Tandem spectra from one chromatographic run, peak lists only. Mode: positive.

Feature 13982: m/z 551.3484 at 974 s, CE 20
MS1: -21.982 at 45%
strong (>30%): 551.352 145.954 549.366
medium (5-30%): 478.330 283.199 129.987 448.252 47.037 84.968 160.056 173.013 377.724 382.136 471.046

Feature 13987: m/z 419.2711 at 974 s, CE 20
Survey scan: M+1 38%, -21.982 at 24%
strong (>30%): 419.272
medium (5-30%): 378.192 163.014 165.013 57.070 294.136 240.182 253.075
weak (<5%): 113.848 122.986 193.127 207.078 241.778 256.246

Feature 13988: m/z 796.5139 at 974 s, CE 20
strong (>30%): 184.070
medium (5-30%): 796.511 146.978 780.540 781.544 782.558 185.074 625.506 758.560 602.518 784.578 67.053 737.437 623.491

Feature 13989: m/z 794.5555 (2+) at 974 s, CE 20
strong (>30%): 184.071 146.980 780.541 796.511 806.555
medium (5-30%): 781.544 796.575 597.478 797.515 809.580 623.490 808.573 747.485 782.550

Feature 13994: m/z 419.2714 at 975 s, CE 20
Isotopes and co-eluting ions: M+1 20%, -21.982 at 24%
strong (>30%): 419.272
medium (5-30%): 155.010 41.038 107.084 43.046 155.067 144.934 154.969
weak (<5%): 354.043 369.757

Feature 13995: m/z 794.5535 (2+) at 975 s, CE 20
strong (>30%): 184.071 780.540 146.979 796.518
medium (5-30%): 806.554 781.544 807.562 124.998 796.609 623.492 575.503 797.519 721.462 599.489

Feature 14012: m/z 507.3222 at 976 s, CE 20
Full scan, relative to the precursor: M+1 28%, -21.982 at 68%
strong (>30%): 507.320
medium (5-30%): 53.000 58.063 171.060 142.058 467.032 367.316 344.978
weak (<5%): 171.824 238.063 291.240 310.244 328.001 421.652

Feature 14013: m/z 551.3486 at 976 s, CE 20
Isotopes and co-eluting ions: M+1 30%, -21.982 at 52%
strong (>30%): 551.350
medium (5-30%): 465.236 186.083 171.060 111.039
weak (<5%): 265.250 44.990 87.911 99.948 105.091 119.075 240.240 321.267 374.414

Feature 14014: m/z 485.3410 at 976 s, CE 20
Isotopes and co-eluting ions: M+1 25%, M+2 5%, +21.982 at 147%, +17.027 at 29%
strong (>30%): 45.033 177.109 117.068 191.094 53.044
medium (5-30%): 420.252 291.229 199.131 178.991 485.341 371.928 165.088 90.052 95.032

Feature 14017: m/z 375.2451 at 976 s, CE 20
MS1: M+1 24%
strong (>30%): 375.245
medium (5-30%): 253.225 265.082 262.248 184.069 296.123
weak (<5%): 248.093 101.095 157.121 205.142 219.816 244.862 267.919 288.238

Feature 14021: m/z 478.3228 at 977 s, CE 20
strong (>30%): 240.265 283.259 107.084 426.296 419.249 478.321
medium (5-30%): 40.766 42.586 56.890 83.477 84.032 89.323 89.989 90.527

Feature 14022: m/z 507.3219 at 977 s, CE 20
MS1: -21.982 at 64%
strong (>30%): 507.320
medium (5-30%): 200.100 421.209 411.339 368.325 70.063 84.942 92.884 115.872 199.114 208.855 236.228 279.957 327.842

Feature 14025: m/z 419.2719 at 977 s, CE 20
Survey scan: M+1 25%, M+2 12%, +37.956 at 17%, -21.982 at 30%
strong (>30%): 419.270
medium (5-30%): 60.079 149.017 184.071 156.012 269.245 225.912
weak (<5%): 372.288 286.709 296.694 345.746 380.055 383.661

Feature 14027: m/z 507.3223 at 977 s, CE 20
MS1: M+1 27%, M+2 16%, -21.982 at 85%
strong (>30%): 507.321
medium (5-30%): 367.317 215.084 199.089 127.035 328.226 240.053
weak (<5%): 43.911 64.940 89.933 100.121 159.101 178.795 239.851

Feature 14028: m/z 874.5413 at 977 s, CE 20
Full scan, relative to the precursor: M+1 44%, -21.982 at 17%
strong (>30%): 623.491 146.978 625.511 807.555 872.907 759.573 748.488 766.808 780.537 808.572 184.070 603.540 664.006 263.234

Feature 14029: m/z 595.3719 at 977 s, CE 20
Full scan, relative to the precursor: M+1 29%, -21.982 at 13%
strong (>30%): 595.376
medium (5-30%): 590.704 127.040 301.228 294.021 184.070 466.235 389.846 593.446 452.170 509.257 400.937
weak (<5%): 67.904 155.192

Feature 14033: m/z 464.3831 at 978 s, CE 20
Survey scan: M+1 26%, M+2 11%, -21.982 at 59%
strong (>30%): 464.383
weak (<5%): 282.039 184.066 186.233 378.192 379.156 314.135 241.176 372.283 377.184 277.745 52.998 193.009 195.796

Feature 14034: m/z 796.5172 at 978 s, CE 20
strong (>30%): 184.071
medium (5-30%): 146.980 796.513 780.542 782.562 162.953 781.544 786.590 575.492 758.556 784.580 185.074 749.502 263.234

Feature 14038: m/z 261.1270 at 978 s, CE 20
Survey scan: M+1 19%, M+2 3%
strong (>30%): 261.129
weak (<5%): 84.922 155.020 213.933 223.002 226.111

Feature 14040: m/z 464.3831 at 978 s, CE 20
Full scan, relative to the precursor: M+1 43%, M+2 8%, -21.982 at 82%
strong (>30%): 464.383
medium (5-30%): 337.156
weak (<5%): 422.789 173.024 156.074 307.187 436.077 254.999 331.306 272.988 56.016 64.980 227.853 238.917

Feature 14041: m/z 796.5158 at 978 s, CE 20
strong (>30%): 184.071 796.518
medium (5-30%): 780.540 146.980 781.544 162.955 625.510 794.595 782.557 623.493 575.495 758.562
weak (<5%): 783.555 626.573

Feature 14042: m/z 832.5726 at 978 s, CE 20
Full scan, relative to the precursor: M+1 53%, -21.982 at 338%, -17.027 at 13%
strong (>30%): 832.565 652.589 184.071 146.979 650.514 773.497 830.557
medium (5-30%): 650.578 776.594 721.461 573.477 774.501 265.258 649.508

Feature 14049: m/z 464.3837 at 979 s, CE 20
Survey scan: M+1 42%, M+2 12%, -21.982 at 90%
strong (>30%): 464.383
weak (<5%): 192.097 438.051 288.070 225.100 390.203 462.651 40.959 80.024 139.059 144.100 163.859 245.753 314.095

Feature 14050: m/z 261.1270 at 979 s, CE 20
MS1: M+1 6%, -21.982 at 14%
strong (>30%): 261.129
medium (5-30%): 215.087 138.940 196.778 236.823

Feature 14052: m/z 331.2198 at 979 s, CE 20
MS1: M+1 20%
strong (>30%): 58.063 331.224 305.181
medium (5-30%): 41.948 65.021 91.006 135.871 274.873

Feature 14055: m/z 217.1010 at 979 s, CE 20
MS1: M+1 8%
strong (>30%): 72.043 217.101
medium (5-30%): 54.913 62.015 71.077 98.995 154.907 177.189 180.147 191.053 214.080

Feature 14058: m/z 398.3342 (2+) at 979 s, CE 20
strong (>30%): 184.071 43.052 264.263
medium (5-30%): 61.038 83.088 44.013 121.065 58.073 247.199 42.042 71.085 262.248 478.317 119.418

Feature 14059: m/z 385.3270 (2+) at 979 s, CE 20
strong (>30%): 264.263 60.080 184.072 43.053 387.182 128.034 387.256 45.032 107.087 184.084 82.057 236.230 303.189
medium (5-30%): 265.265

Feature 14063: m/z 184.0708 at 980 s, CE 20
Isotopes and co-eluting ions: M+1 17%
strong (>30%): 40.335 49.609 56.546 81.799 94.949 99.957 109.309

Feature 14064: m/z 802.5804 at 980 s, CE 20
strong (>30%): 184.071
medium (5-30%): 146.980 800.659 185.075 784.567 124.998 780.536 785.575 149.128 162.951 601.508 621.474 175.144 43.053

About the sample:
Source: Homo sapiens
Acquired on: Bruker TIMS tof MS
Study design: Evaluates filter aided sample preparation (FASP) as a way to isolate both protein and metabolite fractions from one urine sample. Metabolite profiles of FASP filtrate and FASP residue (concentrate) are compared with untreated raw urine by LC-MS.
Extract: FASP filtrate
Material: urine
Sample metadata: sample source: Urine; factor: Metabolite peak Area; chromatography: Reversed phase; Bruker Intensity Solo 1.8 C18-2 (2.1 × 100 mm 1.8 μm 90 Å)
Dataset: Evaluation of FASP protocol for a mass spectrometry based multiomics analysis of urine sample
